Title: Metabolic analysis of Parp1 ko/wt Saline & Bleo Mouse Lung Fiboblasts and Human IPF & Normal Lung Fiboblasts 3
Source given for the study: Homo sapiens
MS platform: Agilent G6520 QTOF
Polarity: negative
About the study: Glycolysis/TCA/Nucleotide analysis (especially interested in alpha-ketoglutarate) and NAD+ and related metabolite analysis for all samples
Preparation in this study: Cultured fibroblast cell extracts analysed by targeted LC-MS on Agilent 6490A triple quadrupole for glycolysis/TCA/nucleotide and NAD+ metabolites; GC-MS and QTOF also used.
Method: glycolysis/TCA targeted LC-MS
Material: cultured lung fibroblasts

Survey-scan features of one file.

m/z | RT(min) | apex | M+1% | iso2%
71.014 | 16.64 | 7.2e3 | - | -
629.132 | 16.65 | 4.3e3 | 30 | -
586.093 | 16.69 | 1.6e4 | 22 | -
300.048 | 16.72 | 4.5e3 | 15 | -
229.011 | 16.78 | 4.6e4 | 7 | -
171.005 | 16.78 | 1.3e4 | 5 | -
138.979 | 16.80 | 4.9e3 | - | -
96.969 | 16.83 | 1.0e4 | - | -
628.054 | 16.83 | 8.1e3 | 23 | -
357.087 | 16.83 | 5.6e3 | - | -
644.028 | 16.85 | 8.3e3 | 27 | 21
326.979 | 16.85 | 4.1e3 | - | -
606.072 | 16.87 | 8.5e4 | 21 | 6
289.032 | 16.87 | 2.3e4 | - | -
265.042 | 16.87 | 1.2e4 | - | -
302.533 | 16.87 | 6.6e3 | 28 | -
784.147 | 16.87 | 5.0e3 | 36 | -
563.063 | 16.87 | 4.2e3 | - | -
489.040 | 16.88 | 5.7e3 | 14 | -
261.036 | 16.88 | 3.7e3 | - | -
248.972 | 16.90 | 3.4e3 | - | -
378.971 | 16.90 | 3.4e3 | - | -
549.061 | 16.92 | 4.2e3 | 17 | -
290.034 | 16.92 | 4.1e3 | - | -
356.989 | 16.93 | 1.2e4 | - | -
394.944 | 16.93 | 3.7e3 | - | -
146.045 | 16.95 | 4.4e3 | - | -
199.001 | 16.95 | 4.1e3 | - | -
519.050 | 16.97 | 1.3e4 | 14 | 7
316.980 | 16.97 | 5.0e3 | - | -
557.006 | 16.97 | 4.6e3 | - | -
259.022 | 16.98 | 1.3e5 | 7 | -
332.953 | 16.98 | 6.0e3 | - | -
541.032 | 16.98 | 3.6e3 | - | -
565.046 | 17.03 | 5.7e4 | 18 | 6
587.027 | 17.03 | 6.1e3 | 22 | -
168.990 | 17.03 | 3.9e3 | - | -
322.043 | 17.08 | 2.3e4 | - | -
603.001 | 17.08 | 8.9e3 | - | -
425.078 | 17.08 | 8.6e3 | - | -
275.087 | 17.18 | 1.0e4 | 15 | -
346.054 | 17.20 | 1.4e5 | 12 | 2
693.116 | 17.20 | 7.3e3 | 24 | 9
368.036 | 17.20 | 3.6e3 | - | -
165.018 | 17.22 | 7.2e3 | 11 | -
419.987 | 17.22 | 7.0e3 | - | -
404.013 | 17.22 | 5.3e3 | 19 | 56
670.090 | 17.22 | 4.7e3 | 30 | -
384.010 | 17.22 | 4.0e3 | - | -
323.027 | 17.23 | 5.0e4 | 12 | 4
121.029 | 17.23 | 6.6e3 | - | -
247.041 | 17.27 | 3.8e3 | - | -
444.029 | 17.33 | 7.6e3 | - | -
154.937 | 17.36 | 4.8e3 | - | -
191.019 | 17.50 | 5.8e3 | 11 | -
198.917 | 17.55 | 4.2e3 | - | -
314.899 | 17.56 | 4.3e3 | - | -
216.927 | 17.58 | 9.4e3 | - | -
96.969 | 17.58 | 8.3e3 | - | -
232.902 | 17.60 | 1.2e4 | - | -
194.945 | 17.60 | 8.8e3 | - | -
330.879 | 17.60 | 6.0e3 | - | -
176.937 | 17.61 | 9.2e3 | - | -
352.858 | 17.61 | 3.9e3 | - | -
558.062 | 17.61 | 3.6e3 | 22 | -
174.946 | 17.66 | 2.7e4 | - | -
234.910 | 17.66 | 4.6e3 | 10 | -
214.892 | 17.71 | 3.5e3 | - | -
611.143 | 17.88 | 1.3e5 | 25 | 14
633.124 | 17.88 | 1.3e4 | 28 | 16
747.074 | 17.88 | 3.9e3 | 34 | 25
305.067 | 17.89 | 1.9e4 | 27 | -
785.029 | 17.89 | 3.9e3 | 40 | 34
649.098 | 17.91 | 3.3e4 | 27 | 23
687.054 | 17.93 | 7.7e3 | 30 | 30
671.080 | 17.93 | 5.9e3 | 28 | 26
136.891 | 17.93 | 3.7e3 | - | -
601.320 | 17.93 | 3.5e3 | 34 | -
134.894 | 17.96 | 1.0e4 | - | -
709.038 | 17.96 | 3.7e3 | 25 | 26
362.049 | 18.09 | 6.2e4 | 13 | 3
400.004 | 18.09 | 7.5e3 | 15 | -
435.980 | 18.09 | 4.1e3 | 15 | 56
247.041 | 18.26 | 5.4e3 | 18 | -
369.019 | 18.41 | 7.5e3 | 14 | -
733.040 | 18.41 | 5.5e3 | 26 | -
695.084 | 18.43 | 8.8e3 | 31 | 9
458.926 | 18.43 | 5.2e3 | 13 | 54
442.952 | 18.43 | 3.8e3 | - | -
347.039 | 18.44 | 1.5e5 | 12 | 3
384.994 | 18.44 | 2.4e4 | 15 | 12
420.970 | 18.44 | 5.2e3 | 14 | 60
271.999 | 18.72 | 4.2e3 | - | -
111.008 | 18.86 | 9.1e3 | 13 | -
191.019 | 18.87 | 2.0e5 | 7 | 2
197.039 | 18.87 | 1.8e4 | - | -
228.977 | 18.89 | 5.2e3 | - | -
579.024 | 18.91 | 4.7e3 | 20 | 9
129.019 | 18.97 | 9.4e3 | 7 | -
173.006 | 18.97 | 9.0e3 | 12 | -
156.989 | 19.15 | 3.5e3 | - | -
232.922 | 19.20 | 4.1e3 | 20 | -
463.976 | 19.54 | 4.4e3 | 17 | -
426.020 | 19.55 | 1.6e4 | - | -
338.988 | 20.05 | 6.9e3 | 10 | -
376.943 | 20.08 | 3.7e3 | - | -
210.925 | 22.52 | 3.8e3 | - | -
980.016 | 23.43 | 1.1e6 | 22 | 4
805.984 | 23.43 | 1.2e5 | 15 | 2
1040.037 | 23.43 | 4.6e4 | 28 | 6
880.020 | 23.43 | 1.8e4 | 24 | 5
283.263 | 23.43 | 9.3e3 | 21 | -
1030.011 | 23.43 | 6.2e3 | 28 | -
996.011 | 23.45 | 2.5e5 | 22 | 4
119.036 | 23.45 | 1.6e5 | 6 | -
141.016 | 23.45 | 2.2e4 | - | -
983.002 | 23.45 | 1.6e4 | 19 | -
727.992 | 23.45 | 1.5e4 | 16 | -
896.016 | 23.45 | 8.6e3 | 21 | -
1176.234 | 23.45 | 7.7e3 | 38 | 10
59.014 | 23.45 | 6.7e3 | - | -
827.985 | 23.45 | 6.0e3 | 19 | -
691.973 | 23.45 | 4.6e3 | 17 | 29
210.927 | 24.14 | 4.1e3 | - | -
210.929 | 24.47 | 4.0e3 | - | -
210.928 | 24.66 | 3.7e3 | - | -
174.954 | 24.67 | 3.9e3 | - | -
173.957 | 24.87 | 3.6e3 | - | -
136.935 | 24.94 | 3.9e3 | - | -
232.923 | 25.59 | 7.1e3 | - | -
210.929 | 25.59 | 4.1e3 | - | -
208.933 | 25.92 | 8.1e3 | - | -
172.957 | 26.73 | 3.1e4 | - | -
173.957 | 26.73 | 3.6e3 | - | -
154.946 | 26.81 | 1.5e4 | - | -
256.236 | 27.18 | 4.8e3 | - | -
241.216 | 27.18 | 4.6e3 | - | -
311.168 | 27.23 | 4.0e3 | 24 | -
856.979 | 30.33 | 3.9e3 | - | -
881.023 | 30.33 | 3.7e3 | - | -
996.012 | 30.34 | 8.8e5 | 22 | 4
119.036 | 30.34 | 5.5e5 | 6 | -
805.985 | 30.34 | 2.5e5 | 16 | 2
1040.039 | 30.34 | 2.3e5 | 26 | 5
727.993 | 30.34 | 6.8e4 | 14 | 2
982.992 | 30.34 | 5.8e4 | 21 | 4
966.996 | 30.34 | 4.4e4 | 19 | 4
705.990 | 30.34 | 3.8e4 | 15 | 3
896.016 | 30.34 | 3.8e4 | 22 | 4
827.986 | 30.34 | 2.1e4 | 17 | -
939.999 | 30.34 | 1.5e4 | 20 | -
151.055 | 30.34 | 1.3e4 | - | -
581.956 | 30.34 | 1.3e4 | 11 | -
1176.234 | 30.34 | 1.0e4 | 36 | -
1033.986 | 30.34 | 9.8e3 | 23 | -
796.022 | 30.34 | 6.0e3 | - | -
605.996 | 30.34 | 5.8e3 | 13 | -
978.976 | 30.34 | 4.8e3 | - | -
603.958 | 30.34 | 4.8e3 | - | -
1046.005 | 30.34 | 4.6e3 | 31 | -
253.216 | 30.34 | 3.7e3 | 22 | -
357.930 | 30.34 | 3.6e3 | - | -
481.963 | 30.34 | 3.5e3 | - | -
305.249 | 30.34 | 3.5e3 | - | -
141.016 | 30.36 | 1.6e4 | - | -
691.974 | 30.36 | 7.0e3 | 16 | 64
59.014 | 30.36 | 6.2e3 | - | -
113.021 | 30.36 | 5.2e3 | - | -
256.235 | 30.36 | 5.1e3 | - | -
1008.001 | 30.36 | 4.6e3 | 23 | -
227.201 | 30.36 | 4.4e3 | 23 | -
281.247 | 30.36 | 4.2e3 | 18 | -
242.177 | 30.36 | 4.0e3 | - | -
150.933 | 30.37 | 3.8e3 | - | -
1040.038 | 33.86 | 1.1e5 | 33 | 5
727.992 | 33.86 | 2.7e4 | 13 | -
827.986 | 33.86 | 9.3e3 | 15 | -
896.015 | 33.86 | 8.3e3 | - | -
581.957 | 33.86 | 6.4e3 | - | -
807.987 | 33.86 | 3.7e3 | - | -
